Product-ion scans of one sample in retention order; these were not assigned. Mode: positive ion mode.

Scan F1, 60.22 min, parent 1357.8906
# m/z	Intensität %
441.660	15
496.703	9
568.904	20
570.871	9
668.883	12
704.171	14
746.969	17
762.883	9
763.811	11
788.934	100
789.933	98
790.919	40
791.811	12
816.273	22
830.874	14
1067.118	26
1075.907	13
1137.304	10
1155.084	17
1219.170	11
1334.521	19
1340.444	26

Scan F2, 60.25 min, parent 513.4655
# m/z	Intensität %
145.121	4
173.146	20
201.194	100
217.214	3
219.173	5
243.198	3
457.398	11
496.650	3

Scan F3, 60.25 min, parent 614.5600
# m/z	Intensität %
268.300	36
269.303	30
296.332	46
297.335	66
409.460	24
427.436	24
455.465	57
456.468	24
469.482	54
483.498	35
497.513	61
498.515	26
501.347	24
502.353	100
511.528	63
512.534	24
525.544	77
526.546	39
539.559	67
540.563	29
553.576	37
595.621	59

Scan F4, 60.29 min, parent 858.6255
# m/z	Intensität %
113.107	2
124.112	3
184.073	10
246.089	100
247.092	23
299.117	2

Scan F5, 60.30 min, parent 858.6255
# m/z	Intensität %
196.196	51
197.141	22
228.120	4
246.096	100
247.146	25
299.272	4
468.507	4
590.685	4
591.630	5
604.744	8
673.744	9
674.817	89
717.813	4
746.918	5
800.081	9
800.915	12
802.051	10
812.904	4
824.113	5
841.158	24
842.025	46
842.955	5

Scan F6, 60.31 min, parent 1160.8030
# m/z	Intensität %
531.534	12
557.619	12
559.381	7
560.592	7
573.659	15
574.773	9
586.676	8
599.810	9
600.637	23
602.563	7
633.978	7
656.946	9
661.025	7
890.918	9
935.130	8
999.044	100
1031.143	8
1043.238	11
1049.276	12
1101.367	15
1118.247	10
1143.192	35

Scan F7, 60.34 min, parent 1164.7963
# m/z	Intensität %
457.523	36
534.668	32
605.827	37
617.592	28
698.613	25
757.481	47
770.858	29
864.430	25
941.198	23
955.615	26
966.057	21
1003.188	30
1017.536	23
1052.381	22
1080.556	23
1095.230	27
1098.486	33
1104.313	30
1133.318	40
1133.989	46
1146.921	100
1148.166	51

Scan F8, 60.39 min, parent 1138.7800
# m/z	Intensität %
343.164	21
394.440	19
483.901	23
526.677	22
534.389	63
540.682	19
552.634	17
553.518	17
578.581	23
616.775	18
628.878	22
675.736	19
759.642	23
781.892	19
842.661	26
977.190	31
1027.143	51
1035.431	21
1040.235	19
1079.298	35
1107.237	34
1121.263	100

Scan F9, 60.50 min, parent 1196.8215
# m/z	Intensität %
586.686	15
592.421	18
636.670	14
674.011	13
710.815	25
776.043	20
841.123	16
873.030	12
912.118	16
991.235	14
1035.145	51
1054.260	14
1058.409	15
1071.356	23
1084.240	28
1121.142	16
1137.591	15
1138.378	15
1140.128	19
1144.276	16
1162.557	15
1179.267	100

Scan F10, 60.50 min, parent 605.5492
# m/z	Intensität %
93.070	9
95.086	90
97.101	50
107.086	12
109.101	66
111.117	27
121.101	34
123.117	30
125.133	6
135.117	32
137.132	14
139.112	5
149.133	16
153.127	5
163.148	6
165.163	6
247.242	12
252.268	7
265.253	25
267.268	10
587.587	5
605.546	100

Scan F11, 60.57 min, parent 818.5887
# m/z	Intensität %
184.066	5
185.060	3
631.738	4
632.985	6
633.785	100
663.716	3
677.864	5
759.734	8
775.664	18
800.029	2
800.899	8

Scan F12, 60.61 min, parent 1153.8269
# m/z	Intensität %
395.487	19
496.501	19
498.563	79
542.437	19
552.560	36
553.584	24
594.387	29
625.006	37
668.841	29
768.982	18
813.936	17
828.106	21
831.257	19
857.016	41
893.040	18
993.065	22
1014.286	25
1037.185	17
1043.365	61
1123.255	29
1137.372	100
1146.313	47

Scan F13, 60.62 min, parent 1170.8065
# m/z	Intensität %
468.519	17
567.552	12
594.471	13
596.642	15
602.169	14
610.715	13
661.048	19
666.938	40
684.116	39
685.036	60
810.935	18
846.970	45
975.993	14
1009.198	100
1059.153	28
1111.901	14
1127.202	14
1139.195	17
1142.599	12
1152.832	76
1153.514	64
1154.196	20

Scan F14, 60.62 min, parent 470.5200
# m/z	Intensität %
212.237	53
213.241	47
214.245	3
216.232	6
217.236	4
240.269	16
241.272	19
268.300	13
269.304	20
283.319	2
296.332	33
297.335	65
298.338	8
300.326	4
301.330	6
451.508	51
452.511	10
470.521	100

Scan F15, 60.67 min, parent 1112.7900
# m/z	Intensität %
286.146	35
532.986	37
551.493	46
563.347	38
625.172	45
719.787	43
750.837	38
855.243	47
859.140	35
864.044	46
877.316	47
892.290	41
925.000	35
948.077	58
951.021	40
1025.251	49
1035.477	53
1038.373	36
1040.316	56
1057.096	60
1094.438	51
1095.328	100

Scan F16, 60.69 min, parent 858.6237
# m/z	Intensität %
184.078	17
196.189	10
196.799	3
246.204	21
590.690	3
603.749	7
673.830	100
675.463	3
703.881	2
717.999	17
745.954	4
746.976	3
798.903	6
800.015	3
800.955	5
801.996	2
822.986	3
840.161	8
841.063	19
842.098	4

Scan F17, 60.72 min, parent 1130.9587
# m/z	Intensität %
314.731	15
445.678	15
476.515	15
495.871	19
522.366	40
601.400	14
626.924	47
628.944	41
642.949	31
644.863	35
807.002	16
860.689	32
958.967	16
959.982	16
969.068	41
970.148	35
992.136	36
1019.080	100
1025.225	15
1074.738	20
1095.065	21
1113.370	55

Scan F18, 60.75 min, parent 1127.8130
# m/z	Intensität %
262.319	12
410.773	11
497.378	13
522.538	16
523.489	18
524.536	22
545.661	21
647.655	11
660.615	21
710.805	11
805.281	14
840.031	12
858.323	14
889.443	12
904.117	12
955.252	16
971.985	20
989.184	13
1016.246	21
1018.658	18
1068.475	12
1110.263	100

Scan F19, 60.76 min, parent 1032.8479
# m/z	Intensität %
352.699	8
373.900	7
404.410	7
430.484	21
457.780	8
468.827	9
472.528	11
564.847	77
565.759	56
632.928	8
665.751	7
694.896	26
777.116	7
903.341	7
921.129	20
942.843	7
957.093	10
974.992	11
1001.127	24
1014.258	8
1015.157	100
1016.307	9

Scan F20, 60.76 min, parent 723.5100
# m/z	Intensität %
97.101	8
106.914	8
118.849	5
120.967	6
146.005	6
155.954	6
157.204	5
184.073	100
185.077	30
186.076	20
218.934	7
270.201	6
299.229	6
606.986	6
667.476	10

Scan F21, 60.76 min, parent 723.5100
# m/z	Intensität %
184.134	33
185.119	11
186.107	6
565.777	6
599.801	12
621.685	12
622.595	23
662.818	6
663.781	11
664.763	22
665.854	13
666.761	7
667.718	55
676.979	13
677.955	22
678.800	37
679.720	12
687.880	11
691.024	9
704.904	55
705.903	100
706.677	37

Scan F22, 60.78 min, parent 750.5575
# m/z	Intensität %
403.366	16
412.508	18
435.008	15
480.870	19
482.773	15
534.761	15
577.887	29
608.784	25
610.050	23
626.977	30
634.961	16
641.047	18
650.087	35
663.693	100
678.804	20
689.300	13
692.991	14
693.798	14
694.939	41
707.710	59
731.990	30
732.976	43

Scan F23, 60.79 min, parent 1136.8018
# m/z	Intensität %
318.377	35
357.222	25
416.342	18
499.689	12
576.730	12
607.874	14
632.344	11
650.897	100
737.237	13
770.838	28
800.773	13
825.043	13
835.203	16
962.977	34
975.171	17
995.992	11
1048.511	13
1056.170	56
1073.151	11
1109.798	37
1119.082	38
1126.418	22

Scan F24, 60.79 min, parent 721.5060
# m/z	Intensität %
184.111	52
185.194	13
222.018	6
563.955	6
565.816	8
581.786	8
597.933	8
610.740	7
621.802	14
623.157	7
623.869	6
663.732	100
664.703	29
665.861	12
666.651	11
677.122	16
677.735	49
679.842	10
687.981	10
704.183	17
705.141	32
705.843	21

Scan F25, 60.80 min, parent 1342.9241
# m/z	Intensität %
278.719	50
394.108	45
403.455	43
474.529	65
575.443	51
656.896	64
744.518	55
748.864	95
760.215	43
915.410	68
927.235	50
977.095	100
1031.192	61
1037.356	67
1060.074	54
1119.324	45
1181.154	52
1206.545	64
1222.072	53
1264.693	81
1271.106	73
1324.497	66

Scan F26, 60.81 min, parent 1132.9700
# m/z	Intensität %
646.850	9
971.025	100
972.072	46

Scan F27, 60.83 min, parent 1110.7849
# m/z	Intensität %
316.206	30
533.500	59
578.656	34
738.460	30
778.847	69
786.937	46
826.849	31
871.156	38
885.986	32
895.236	46
896.311	31
897.379	57
960.906	84
998.413	27
999.054	66
1028.606	32
1032.995	32
1037.255	71
1052.983	46
1093.118	100
1095.057	37
1097.991	34

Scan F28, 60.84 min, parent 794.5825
# m/z	Intensität %
455.481	5
607.982	4
609.755	9
621.891	3
624.885	3
625.849	4
631.903	4
632.894	6
639.828	8
653.821	72
670.903	9
671.929	6
732.222	4
734.977	6
735.736	57
736.852	5
739.063	5
751.158	5
751.864	100
752.792	7
776.966	34
777.909	3

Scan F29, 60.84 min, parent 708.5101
# m/z	Intensität %
95.086	3
124.999	2
129.080	2
184.073	40
185.077	9
186.076	3
251.138	3
264.959	2
338.315	3
423.254	2
439.203	9
495.266	63
540.319	3
551.329	100
607.391	73
609.167	2
663.453	23

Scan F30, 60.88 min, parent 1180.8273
# m/z	Intensität %
524.615	31
559.526	34
570.551	25
575.874	31
582.543	45
596.817	29
598.111	29
606.819	46
694.869	98
743.707	27
752.951	34
771.022	31
816.982	39
856.918	38
899.058	52
961.325	49
978.678	34
1059.851	30
1069.442	100
1078.672	58
1107.765	48
1163.151	51

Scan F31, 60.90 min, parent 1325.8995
# m/z	Intensität %
332.005	21
634.349	25
663.714	25
677.902	61
681.392	29
704.799	41
720.642	30
741.906	28
745.716	37
771.153	85
785.965	24
793.565	21
830.035	38
935.838	56
1098.075	25
1134.411	30
1197.218	26
1222.510	23
1247.509	28
1252.237	22
1266.777	21
1308.279	100

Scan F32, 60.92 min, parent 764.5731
# m/z	Intensität %
184.220	18
404.214	3
579.835	14
582.927	2
623.674	2
650.294	2
660.865	3
663.704	34
664.689	31
665.636	100
666.303	7
677.658	2
691.017	3
703.167	2
704.854	5
706.560	7
709.262	3
721.692	7
730.029	3
746.930	17
747.993	3

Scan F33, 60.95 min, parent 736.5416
# m/z	Intensität %
184.073	18
185.077	3
266.284	7
294.316	100

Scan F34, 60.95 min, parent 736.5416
# m/z	Intensität %
184.130	69
185.031	9
295.167	18
295.977	12
430.459	13
448.539	37
637.788	9
638.795	14
660.949	8
663.606	100
664.522	15
675.948	17
676.836	32
679.030	13
679.840	8
680.720	12
693.650	20
700.911	11
701.788	20
717.909	44
718.854	77
719.844	21

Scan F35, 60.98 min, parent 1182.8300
# m/z	Intensität %
582.649	24
597.527	14
600.201	28
658.038	22
678.995	20
696.677	51
743.546	16
810.868	20
818.485	21
857.890	31
928.633	17
966.175	19
1021.217	100
1022.040	30
1051.146	20
1056.314	15
1059.761	15
1092.310	24
1124.152	21
1143.297	18
1147.470	35
1165.249	50

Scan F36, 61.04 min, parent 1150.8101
# m/z	Intensität %
522.429	48
527.576	35
566.753	68
575.542	26
663.034	22
665.274	64
671.420	22
696.824	29
813.146	43
813.901	31
860.010	25
896.156	25
926.036	51
927.140	40
952.833	34
964.337	37
988.041	28
1038.254	62
1039.244	82
1132.219	27
1133.025	100
1140.754	22

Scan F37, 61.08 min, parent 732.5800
# m/z	Intensität %
184.190	15
365.433	100
366.416	28
390.469	2
392.473	41
393.466	47
394.447	14
713.820	48
714.831	28

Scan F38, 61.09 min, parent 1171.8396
# m/z	Intensität %
507.782	7
598.611	10
613.626	8
656.823	8
686.851	8
896.038	6
902.746	9
924.194	9
1009.322	25
1010.083	47
1011.058	100
1012.012	16
1025.016	8
1035.372	12
1057.380	7
1061.319	7
1066.953	7
1091.612	9
1099.025	8
1141.046	13
1148.717	14
1155.160	23

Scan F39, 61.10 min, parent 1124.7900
# m/z	Intensität %
513.555	26
522.580	100
538.477	27
540.463	16
568.753	20
574.575	16
612.912	17
613.759	19
667.728	17
676.718	30
800.980	27
857.902	19
885.758	19
896.015	21
945.100	19
1013.301	59
1060.164	16
1065.178	17
1081.341	25
1107.283	55
1107.904	17
1116.392	22

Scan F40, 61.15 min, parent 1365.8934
# m/z	Intensität %
382.069	37
480.111	32
619.774	50
636.893	33
740.715	60
885.268	48
914.671	37
997.800	37
999.968	100
1025.904	43
1075.115	58
1145.064	97
1160.155	60
1220.373	31
1253.752	43
1263.246	31
1315.420	75
1317.126	47
1329.859	40
1341.908	40
1348.389	96
1349.370	34

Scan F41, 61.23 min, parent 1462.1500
# m/z	Intensität %
364.330	9
365.333	6
392.385	36
393.415	23
394.439	4
463.408	2
589.675	14
590.758	21
591.769	9
713.878	4
730.700	64
731.763	100
732.780	49
954.198	5
955.103	6
981.187	6
982.158	22
983.212	26
1321.573	3
1424.821	4

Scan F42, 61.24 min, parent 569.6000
# m/z	Intensität %
97.101	9
111.117	5
267.268	6
268.272	6
269.275	3
272.295	3
282.316	6
296.331	17
297.335	4
300.326	100
301.330	18
312.326	11
313.330	2
512.520	2
550.592	6
551.597	2
569.605	17

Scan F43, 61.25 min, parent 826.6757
# m/z	Intensität %
184.145	47
185.067	9
615.860	4
643.775	3
657.887	4
683.825	5
684.907	16
685.805	100
686.710	3
714.932	5
722.945	2
750.890	4
767.008	5
767.801	18
768.980	6
808.029	5
808.927	34
809.977	3

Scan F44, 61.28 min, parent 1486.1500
# m/z	Intensität %
390.349	19
392.399	14
393.374	4
418.682	4
589.814	10
615.780	10
712.888	4
730.729	60
731.784	3
738.782	3
754.883	5
755.917	10
756.785	100
757.680	4
978.978	13
983.587	3
1007.157	28
1480.196	2

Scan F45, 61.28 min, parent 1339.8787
# m/z	Intensität %
296.053	38
377.447	33
495.802	34
550.718	35
587.950	34
679.654	39
683.576	49
757.983	41
773.032	99
773.797	65
779.909	37
807.647	58
957.169	54
975.690	100
999.740	43
1056.172	34
1119.171	33
1132.159	50
1177.979	37
1264.001	32
1296.478	31
1322.621	37

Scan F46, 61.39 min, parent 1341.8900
# m/z	Intensität %
640.697	19
666.889	25
746.743	29
748.992	20
758.977	26
772.633	24
773.727	38
774.857	100
889.519	17
1051.009	54
1093.072	19
1100.578	31
1180.678	21
1203.275	27
1230.411	50
1293.500	31
1296.578	22
1304.341	19
1321.998	27
1323.491	21
1324.230	67
1334.759	37

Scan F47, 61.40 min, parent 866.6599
# m/z	Intensität %
184.087	100
184.949	3
208.115	2
468.711	6
496.840	7
659.891	4
681.769	7
754.942	2
779.743	4
806.681	4
808.846	4
848.118	4
848.995	13

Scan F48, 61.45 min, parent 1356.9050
# m/z	Intensität %
397.880	5
572.599	5
574.476	7
695.804	5
744.993	8
761.068	8
778.841	8
787.970	13
788.962	100
789.911	34
795.665	11
796.807	7
906.124	5
972.394	5
1024.971	8
1048.230	7
1074.084	5
1213.819	8
1244.589	6
1259.362	5
1297.719	6
1339.485	24

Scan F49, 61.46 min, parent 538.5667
# m/z	Intensität %
95.086	5
97.101	3
109.102	4
123.117	3
149.045	3
183.174	10
239.237	100
267.268	100
268.300	2
270.279	2
272.295	3
282.279	3
298.310	2
299.062	2
300.326	5
301.059	4
310.312	3
323.330	6
417.034	3
490.531	2
508.545	16
520.545	30

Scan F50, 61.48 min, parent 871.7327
# m/z	Intensität %
620.586	2
685.876	7
686.814	100
688.656	2
732.015	2
740.090	2
754.261	2
758.928	7
759.955	7
811.863	4
813.014	4
813.898	3
838.039	2
853.995	30
855.069	6

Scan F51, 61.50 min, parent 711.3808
# m/z	Intensität %
340.129	34
440.698	6
454.500	5
552.835	6
566.766	7
580.914	9
586.834	7
587.872	6
590.742	19
591.876	5
612.772	16
613.809	6
652.795	8
653.828	6
654.797	16
655.727	27
665.718	15
666.693	9
674.993	8
692.938	100
693.924	89
694.583	64

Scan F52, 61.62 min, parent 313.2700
# m/z	Intensität %
81.100	11
95.091	21
97.134	12
109.111	20
125.135	10
137.112	16
151.162	9
165.206	9
239.252	90
253.281	3
257.299	100
258.206	2
295.318	8

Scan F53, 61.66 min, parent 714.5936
# m/z	Intensität %
390.433	10
551.743	8
568.724	9
569.830	11
573.688	10
582.956	13
583.814	8
596.808	100
597.846	81
626.893	8
627.679	23
653.982	10
655.764	9
656.834	17
657.794	10
658.804	11
677.914	62
678.973	30
679.859	9
695.868	92
696.806	96
697.836	21

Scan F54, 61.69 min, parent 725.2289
# m/z	Intensität %
362.705	6
390.480	17
468.697	7
479.656	7
594.825	15
603.863	6
613.607	7
625.934	9
644.080	6
650.768	11
661.930	11
666.052	7
666.835	26
667.795	11
668.760	27
669.803	100
681.885	34
682.806	17
689.677	6
706.879	83
707.890	74
708.761	15

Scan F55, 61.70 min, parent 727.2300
# m/z	Intensität %
363.409	26
364.402	100
388.371	31
390.377	50
391.461	10
475.566	8
586.831	10
594.887	11
595.859	27
596.776	46
609.927	6
610.971	6
625.715	7
627.702	79
628.670	29
667.241	6
669.841	9
670.730	54
671.792	18
683.777	11
708.812	50
709.821	60

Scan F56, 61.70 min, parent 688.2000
# m/z	Intensität %
149.045	41
151.042	17
167.056	17
221.084	27
223.080	27
225.043	28
227.039	24
239.095	17
241.091	18
287.007	22
343.015	41
344.016	16
356.070	19
357.068	52
358.068	21
359.033	31
360.029	34
361.026	100
362.027	43
363.024	40
431.087	21
433.084	21

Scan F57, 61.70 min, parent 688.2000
# m/z	Intensität %
223.265	2
341.281	4
342.201	5
343.199	11
344.193	6
345.172	6
355.259	6
356.287	10
357.256	20
358.214	9
359.226	8
429.310	17
430.321	32
431.296	100
432.289	70
433.258	67
447.347	3
630.855	2
631.744	3
655.511	3
669.949	6
670.980	7

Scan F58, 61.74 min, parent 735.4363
# m/z	Intensität %
184.114	37
185.060	3
322.080	21
379.457	100
393.464	3
395.447	3
495.509	2
591.786	3
592.839	6
593.751	36
594.767	8
615.774	3
637.833	8
677.958	2
679.735	2
688.897	3
689.738	20
690.717	15
716.971	16
718.315	54

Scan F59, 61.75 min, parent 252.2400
# m/z	Intensität %
138.175	18
140.181	17
155.174	3
180.233	100
180.915	11
195.234	8

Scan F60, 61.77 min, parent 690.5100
# m/z	Intensität %
149.045	40
151.042	31
221.084	22
223.081	35
225.043	22
227.039	31
241.091	20
287.007	27
301.059	19
343.015	34
344.016	27
345.014	42
357.068	36
358.068	31
359.064	42
360.031	21
361.026	82
362.026	68
363.024	100
364.025	24
365.023	19
433.085	24

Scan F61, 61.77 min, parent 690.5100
# m/z	Intensität %
343.098	3
344.087	3
345.133	4
357.190	4
358.158	4
359.187	6
360.212	2
430.205	3
431.237	14
432.217	16
433.192	35
434.211	16
435.214	19
633.635	42
634.617	100
635.552	2
671.860	4
672.868	5
673.612	2

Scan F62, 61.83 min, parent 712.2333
# m/z	Intensität %
266.284	17
292.201	2
294.315	100
295.319	17
342.375	2
343.380	2
352.394	10
376.260	3
482.494	2
568.568	3
610.549	11
622.651	2
628.559	5
638.649	2

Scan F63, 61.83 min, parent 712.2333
# m/z	Intensität %
540.834	9
568.755	9
580.975	8
581.855	20
592.954	8
595.925	15
596.923	10
610.796	32
611.809	12
638.947	11
652.406	8
653.898	9
654.847	8
655.833	12
656.724	24
657.766	19
666.896	10
667.786	24
676.964	73
677.917	36
694.853	100
695.857	88

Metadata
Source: Homo sapiens
MS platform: LTQ Orbitrap Velos
Sample: treatment: icMERS-CoV infection; method: lipidomics LC-MS/MS positive mode, HSS T3 column, LTQ Orbitrap Velos; time: 12 h; material: primary human airway epithelial cells
Dataset: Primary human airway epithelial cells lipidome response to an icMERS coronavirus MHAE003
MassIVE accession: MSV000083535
